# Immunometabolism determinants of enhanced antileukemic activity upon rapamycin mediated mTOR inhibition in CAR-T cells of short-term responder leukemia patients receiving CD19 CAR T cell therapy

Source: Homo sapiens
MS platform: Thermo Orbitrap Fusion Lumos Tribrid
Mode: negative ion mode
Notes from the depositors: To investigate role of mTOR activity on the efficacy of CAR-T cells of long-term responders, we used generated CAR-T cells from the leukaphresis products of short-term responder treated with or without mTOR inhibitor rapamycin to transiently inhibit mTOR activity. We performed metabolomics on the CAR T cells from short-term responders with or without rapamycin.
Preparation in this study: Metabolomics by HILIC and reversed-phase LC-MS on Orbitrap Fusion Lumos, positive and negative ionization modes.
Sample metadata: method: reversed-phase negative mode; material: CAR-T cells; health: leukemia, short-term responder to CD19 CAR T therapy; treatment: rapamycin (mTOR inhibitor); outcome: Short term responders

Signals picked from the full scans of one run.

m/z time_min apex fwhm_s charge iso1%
213.8731 17.85 1.4e5 66 - -
159.8787 17.85 1.0e5 11 - -
141.8681 17.85 7.2e4 16 - -
269.8448 17.85 6.8e4 24 - -
197.8899 17.86 1.8e5 18 - -
122.8942 17.86 1.7e5 31 - -
187.8737 17.86 9.8e4 82 - -
214.8800 17.87 5.0e5 7 - -
216.8771 17.87 1.5e5 6 - -
208.9356 17.87 7.2e4 10 - -
163.9288 17.87 7.2e4 16 - -
241.8990 17.88 3.6e5 5 - -
224.9088 17.88 1.7e5 7 - -
256.8932 17.88 1.1e5 10 - -
369.8438 17.88 1.1e5 10 - -
207.9187 17.89 2.7e5 13 - -
191.9463 17.89 2.1e5 12 - -
244.8845 17.89 1.5e5 8 - -
197.8522 17.89 1.1e5 16 - -
324.8463 17.89 1.0e5 9 - -
195.8552 17.89 9.0e4 14 - -
437.8315 17.89 6.9e4 10 - -
242.8874 17.90 4.6e5 8 - -
129.9758 17.90 2.2e5 44 - -
320.9039 17.90 8.2e4 10 - -
246.8642 17.90 7.8e4 17 - -
245.8947 17.91 4.3e5 5 - -
234.8558 17.91 2.8e5 7 - -
259.8775 17.91 2.6e5 5 - -
269.9063 17.91 2.0e5 5 - -
224.9214 17.91 1.3e5 8 - -
226.9093 17.91 1.1e5 6 - -
261.8745 17.91 8.8e4 5 - -
286.8966 17.91 7.5e4 3 - -
212.9108 17.92 1.6e5 15 - -
118.9243 17.92 9.3e4 14 - -
240.9024 17.92 9.1e4 7 - -
130.9365 17.92 7.2e4 5 - -
174.9264 17.92 6.6e4 7 - -
132.9235 17.93 4.0e5 13 - -
145.9238 17.93 1.1e5 14 - -
229.9014 17.93 7.9e4 17 - -
231.8847 17.93 6.4e4 5 - -
100.9337 17.94 6.5e5 13 - -
163.8975 17.94 5.5e5 14 - -
119.9075 17.94 4.7e5 14 - -
165.8945 17.94 2.0e5 14 - -
329.8386 17.94 1.2e5 20 - -
290.8539 17.94 1.1e5 12 - -
311.8336 17.94 9.6e4 18 - -
121.9046 17.95 1.4e5 14 - -
185.0126 17.95 8.3e4 16 - -
157.8631 17.96 5.5e5 35 - -
127.8703 17.96 4.7e5 48 - -
153.8687 17.96 3.8e5 8 - -
136.8918 17.96 2.3e5 11 - -
140.9863 17.96 1.9e5 15 - -
184.9160 17.96 1.3e5 13 - -
262.8512 17.96 1.0e5 12 - -
135.8948 17.96 9.7e4 11 - -
256.8221 17.96 7.1e4 7 - -
160.8422 17.97 6.1e5 6 - -
162.8392 17.97 6.0e5 7 - -
193.8158 17.97 5.3e5 5 - -
259.8162 17.97 3.3e5 6 - -
404.0569 17.97 2.6e5 10 1 17
251.8223 17.97 2.4e5 7 1 17
155.8658 17.97 2.4e5 8 - -
174.8873 17.97 2.1e5 6 - -
196.8115 17.97 1.9e5 5 - -
164.8362 17.97 1.7e5 7 - -
177.8450 17.97 1.4e5 7 - -
281.7641 17.97 1.1e5 4 - -
246.8865 17.97 9.7e4 12 - -
218.8528 17.97 9.5e4 7 - -
203.7991 17.97 8.7e4 5 - -
408.0510 17.97 7.1e4 16 - -
301.8049 17.97 6.9e4 8 - -
241.7936 17.98 4.8e5 5 - -
161.8500 17.98 3.4e5 10 - -
163.8470 17.98 3.3e5 10 - -
277.7702 17.98 3.2e5 4 1 15
243.7905 17.98 3.1e5 5 - -
256.8464 17.98 3.0e5 6 - -
179.8411 17.98 2.7e5 5 - -
181.8378 17.98 2.0e5 5 - -
211.8308 17.98 1.3e5 10 - -
316.7790 17.98 1.2e5 4 - -
119.9470 17.98 1.1e5 41 - -
343.7160 17.98 9.6e4 4 - -
259.8559 17.98 9.2e4 11 - -
101.9338 17.98 8.1e4 13 - -
258.8190 17.98 6.8e4 5 - -
118.9268 17.99 6.1e5 8 - -
297.7335 17.99 3.5e5 5 1 16
159.8602 17.99 3.4e5 37 - -
217.8540 17.99 2.9e5 5 - -
295.7366 17.99 2.6e5 5 1 14
203.8444 17.99 2.5e5 18 - -
214.8594 17.99 1.5e5 5 - -
